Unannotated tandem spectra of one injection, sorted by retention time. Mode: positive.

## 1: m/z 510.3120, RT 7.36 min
Large, 25-100%: [248.1645,510.3118]
Small, 0-25%: [193.0817,209.0773,226.2177,240.2309,241.2373,249.1681,251.1249,398.1854,399.1888,508.5830]

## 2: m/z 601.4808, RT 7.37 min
Large, 25-100%: [601.4791]
Small, 0-25%: [179.0654,181.0853,197.0754,210.0788,235.1290,253.1382,255.1240,313.1591,321.1991,329.1603,489.3876,502.4655,538.4312,540.4399,559.4363,599.3092,599.4534,599.5181]

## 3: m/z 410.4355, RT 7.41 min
Large, 25-100%: [410.4359]
Small, 0-25%: [172.1716,179.0694,181.0846,195.0629,209.0790,223.0938,237.1031,340.3579,341.3606,342.3584,408.1983,408.2429]

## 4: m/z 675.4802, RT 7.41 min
Large, 25-100%: [293.1709,407.2411,640.4915,675.4801]
Small, 0-25%: [195.0993,197.0812,251.1259,294.1780,319.2327,346.2742,367.2149,405.2937,406.2969,408.2488,519.3665,520.3770,598.4454,601.4806,602.4803,613.5574,633.4274,634.4372,641.4922,642.5011,672.5952,673.3731,673.5008,673.5653]

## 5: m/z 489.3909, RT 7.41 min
Large, 25-100%: [487.3600]

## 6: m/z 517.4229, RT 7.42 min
Large, 25-100%: [159.0895,179.0679,181.0844,183.0610,195.1010,197.0780,237.1086,255.1209,515.3643,515.4478]

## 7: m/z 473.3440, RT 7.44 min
Large, 25-100%: [473.3449]
Small, 0-25%: [179.1031,197.0801,209.0826,266.1062,325.1268,433.3830,471.2813,471.3294]

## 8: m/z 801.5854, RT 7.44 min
Large, 25-100%: [801.5870]
Small, 0-25%: [179.0691,209.0757,221.1107,237.1069,253.1011,267.1193,277.1395,309.2812,344.2498,372.2527,373.2568,380.2355,381.2366,382.2311,441.2172,452.2169,454.2259,490.1918,762.4986,763.4935,798.4603,799.4260,799.5009,799.5947,799.6832,799.7531]

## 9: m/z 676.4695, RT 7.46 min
Large, 25-100%: [640.4904,641.4948]
Small, 0-25%: [346.2693,531.4390,598.4489,642.4973,676.4712]

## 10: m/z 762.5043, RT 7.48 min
Large, 25-100%: [309.2793,346.2707,374.2657,418.2571,726.5277]
Small, 0-25%: [197.0786,263.2402,310.2837,331.2582,332.2619,347.2749,375.2697,419.2589,454.2366,455.2382,456.2338,727.5280,728.5347,758.5611,758.6280,759.5605,759.6398,760.5698,760.6390,762.5011]

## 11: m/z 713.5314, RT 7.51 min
Large, 25-100%: [713.5315]
Small, 0-25%: [159.1162,161.1354,183.0375,213.1642,225.1299,227.1412,227.1782,229.1601,243.1751,245.1536,246.1576,251.1258,255.1236,287.2069,317.2480,319.2399,337.2521,338.2559,355.2618,356.2685,385.1849,397.3099,398.3099,411.3246,412.3269,415.3145,429.3338]

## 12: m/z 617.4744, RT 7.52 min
Large, 25-100%: [540.0066,615.4993,617.4788]
Small, 0-25%: [311.1409,347.2524,405.2931,475.3794,475.9920,477.9885,614.4846]

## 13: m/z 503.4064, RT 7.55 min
Large, 25-100%: [503.4061]
Small, 0-25%: [195.0988,223.0932,235.1330,240.2323,258.2476,443.3411,461.3612,501.3741]

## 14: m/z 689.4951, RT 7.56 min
Large, 25-100%: [307.1873,689.4956]
Small, 0-25%: [251.1245,252.1293,308.1909,329.1606,405.2930,406.2965,421.2551,422.2572,519.3671,520.3687,583.5060,584.5018,687.3293,687.4348]

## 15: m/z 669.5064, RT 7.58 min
Large, 25-100%: [669.5046]
Small, 0-25%: [253.1033]

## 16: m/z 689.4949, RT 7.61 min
Large, 25-100%: [689.4941]
Small, 0-25%: [169.0435,195.0969,197.0761,251.1294,265.1336,293.1675,307.1853,407.2404,421.2556,519.3698,533.3755,583.4999,627.5773,687.5266]

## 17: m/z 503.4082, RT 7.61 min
Large, 25-100%: [501.3768,503.4061]
Small, 0-25%: [255.1192]

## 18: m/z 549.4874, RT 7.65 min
Large, 25-100%: [147.1159,149.1312,151.1162,161.1308,163.1467,175.1477,189.1627,193.1608,245.2266,246.2292,263.2358,383.2898,546.4091,547.3738]
Small, 0-25%: [151.1471,153.1275,165.1279,165.1653,167.1405,179.1420,179.1781,181.1598,219.2098,221.2236,281.2470,299.1958,547.3204,547.4203]

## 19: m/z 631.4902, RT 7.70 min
Large, 25-100%: [631.4899]
Small, 0-25%: [193.1175,255.1181,291.2273,305.2126,307.2220,329.1545,338.2453,349.2376,363.2507,364.2538,433.3268,434.3351,447.3455,448.3478,461.3580,462.3623,463.3673,475.3741,476.3810,628.5087,629.5117]

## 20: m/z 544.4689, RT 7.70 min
Large, 25-100%: [544.4694]
Small, 0-25%: [163.1463,181.0832,195.0974,221.1089,265.1788,276.2264,311.1453,347.2328,542.4165]

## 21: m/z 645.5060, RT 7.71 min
Large, 25-100%: [531.4407,645.5058]
Small, 0-25%: [163.1480,197.0793,237.1145,255.1184,265.1781,269.1359,297.1591,329.1591,532.4399,585.5168,642.5111,642.5430,642.5817,643.5120,643.5656]

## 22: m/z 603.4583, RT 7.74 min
Large, 25-100%: [335.2198,601.5160]
Small, 0-25%: [193.0793,255.1188,293.2057,321.2093,331.2274,476.3776,487.4147,600.5456,601.3058,601.4313]

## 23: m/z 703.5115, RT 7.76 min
Large, 25-100%: [309.2787,323.2557,395.2401]
Small, 0-25%: [255.1202,310.2829,324.2586,351.2494,352.2571,396.2435,397.2494,599.4965,701.5253,703.5129]

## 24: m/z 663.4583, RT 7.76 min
Large, 25-100%: [439.2033,495.2657,496.2700,551.3280,552.3317,607.3906,663.4599]
Small, 0-25%: [383.1403,440.2070,497.2682,553.3364,608.3937,609.3964]

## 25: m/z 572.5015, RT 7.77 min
Large, 25-100%: [572.5003]
Small, 0-25%: [181.0800,197.0783,253.1042,295.1434,304.2619,308.2665]

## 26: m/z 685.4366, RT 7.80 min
Large, 25-100%: [685.4366]
Small, 0-25%: [683.5209]

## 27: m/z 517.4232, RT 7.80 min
Large, 25-100%: [517.4230]
Small, 0-25%: [179.0682,181.0849,197.0748,249.1824,475.3805,515.3178,515.3629,515.4410]

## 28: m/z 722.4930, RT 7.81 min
Large, 25-100%: [495.2653,496.2682,551.3286,607.3918,663.4520,664.4583,685.4351]
Small, 0-25%: [207.0972,255.1192,439.2058,453.3189,497.2798,552.3320,553.3331,608.3970,609.4017,665.4608,686.4355]

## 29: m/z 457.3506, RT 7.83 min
Large, 25-100%: [457.3500]
Small, 0-25%: [181.0825,183.0649,193.0820,209.0755,237.1143,267.1222,295.1541,325.1612,455.2180,455.3466]

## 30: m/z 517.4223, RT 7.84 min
Large, 25-100%: [517.4219]
Small, 0-25%: [181.0810,223.0947,235.1288,255.1253,295.1505,459.2678,475.3778,476.3730,515.3583,515.4076,515.4413]

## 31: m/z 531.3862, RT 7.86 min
Large, 25-100%: [531.3870]
Small, 0-25%: [195.0994,197.0748,209.0767,211.0968,255.1201,265.1017,325.1579,529.3779,529.4326]

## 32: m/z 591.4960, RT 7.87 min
Large, 25-100%: [589.4280,591.4952]
Small, 0-25%: [307.1499,589.3172]

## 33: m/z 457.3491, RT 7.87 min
Large, 25-100%: [457.3495]
Small, 0-25%: [191.0723,209.0795,327.1806]

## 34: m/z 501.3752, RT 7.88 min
Large, 25-100%: [501.3763]
Small, 0-25%: [195.1013,253.1030,255.1163,499.3370]

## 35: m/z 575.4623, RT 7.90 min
Large, 25-100%: [307.2243]
Small, 0-25%: [308.2268,308.2900,369.1930,572.5010,573.4035]

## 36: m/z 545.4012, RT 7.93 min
Large, 25-100%: [545.3989]
Small, 0-25%: [544.4416,545.4550]

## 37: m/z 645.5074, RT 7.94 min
Large, 25-100%: [645.5065]
Small, 0-25%: [193.0821,195.0971,197.0776,251.0884,329.1579,377.2687,433.3286,434.3376,447.3448,448.3578,461.3587,475.3707,489.3943,643.5273]

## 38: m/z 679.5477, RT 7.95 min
Large, 25-100%: [677.4791,679.5482]
Small, 0-25%: [223.0924,237.1100,676.4643,677.5393]

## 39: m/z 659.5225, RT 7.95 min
Large, 25-100%: [545.4547,659.5222]
Small, 0-25%: [197.0776,253.1138,329.1547,385.1835,495.2607,546.4592,551.3304,656.5238,657.3617,657.5390]

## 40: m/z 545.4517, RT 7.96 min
Large, 25-100%: [296.2583,545.4557]
Small, 0-25%: [237.1066,267.1239,295.1466,487.3731,543.3594]

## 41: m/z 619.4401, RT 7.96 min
Large, 25-100%: [617.4811,617.5056,619.4391]
Small, 0-25%: [153.1269,195.0969,197.0764,295.2234,341.1609,345.2745,349.2297,540.0000,558.0197,616.4987,617.4041]

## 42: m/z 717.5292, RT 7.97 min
Large, 25-100%: [309.2785,337.2702,409.2560,717.5300]
Small, 0-25%: [147.1155,155.0320,181.0797,279.1192,310.2821,319.2597,335.2219,338.2732,365.2678,371.2951,410.2609,411.2669,449.2831,453.3217,571.4670,583.5048,655.6088,656.5917,714.6051,715.5610]

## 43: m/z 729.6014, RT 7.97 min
Large, 25-100%: [729.5981]
Small, 0-25%: [193.0828,197.0770,255.1197,267.1173,309.2786,310.2816,421.2515,425.2245,503.4018,504.4076,599.4995,685.4377,686.4371,727.6224]

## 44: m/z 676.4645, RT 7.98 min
Large, 25-100%: [409.2895,676.4639]
Small, 0-25%: [209.0818,323.1440,329.1578,382.2460,405.2996,465.3534,634.4154,673.5369,674.5247,674.5892,674.6519]

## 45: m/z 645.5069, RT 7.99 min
Large, 25-100%: [645.5048]
Small, 0-25%: [179.1041,248.1603,251.1264,329.1544,331.2624,339.1421,363.2489,377.2650,378.2652,379.2679,433.3297,434.3329,447.3474,461.3620,475.3786,476.3778,489.3936,490.3941,503.4046,504.4148,643.4785,643.5258]

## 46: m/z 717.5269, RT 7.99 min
Large, 25-100%: [309.2798,337.2705,409.2551,583.5055,717.5262]
Small, 0-25%: [149.1288,155.0312,281.1383,310.2833,335.2215,338.2755,410.2564,449.2875,453.3145,495.2709,584.5090,585.5097,641.5614,655.5960,714.5671,714.6367,715.4421,715.5529]

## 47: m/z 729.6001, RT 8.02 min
Large, 25-100%: [729.6005]
Small, 0-25%: [181.0829,195.0983,255.1169,327.1393,503.4028,504.4080,685.4370,686.4425,727.5615]

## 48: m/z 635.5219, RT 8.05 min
Large, 25-100%: [635.5214]
Small, 0-25%: [279.1155,329.1612,386.1855,596.4749,632.4972,633.3323,633.4530,633.5431]

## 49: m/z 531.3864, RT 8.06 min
Large, 25-100%: [531.3867]
Small, 0-25%: [251.1248,255.1209,349.1877,489.3976,529.3776,529.4628]

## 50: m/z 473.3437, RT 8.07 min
Large, 25-100%: [473.3427]
Small, 0-25%: [179.0688,181.0840,471.3254]

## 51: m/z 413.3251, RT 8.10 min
Large, 25-100%: [413.3250]
Small, 0-25%: [223.0910]

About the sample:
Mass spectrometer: maXis
Material: synthetic acyl ester mixture with fatty acid C17:1
Method: LC-MS/MS, maXis Q-ToF, positive mode
Run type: standard
Data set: Synthetic mixtures of acyl esters
Accession: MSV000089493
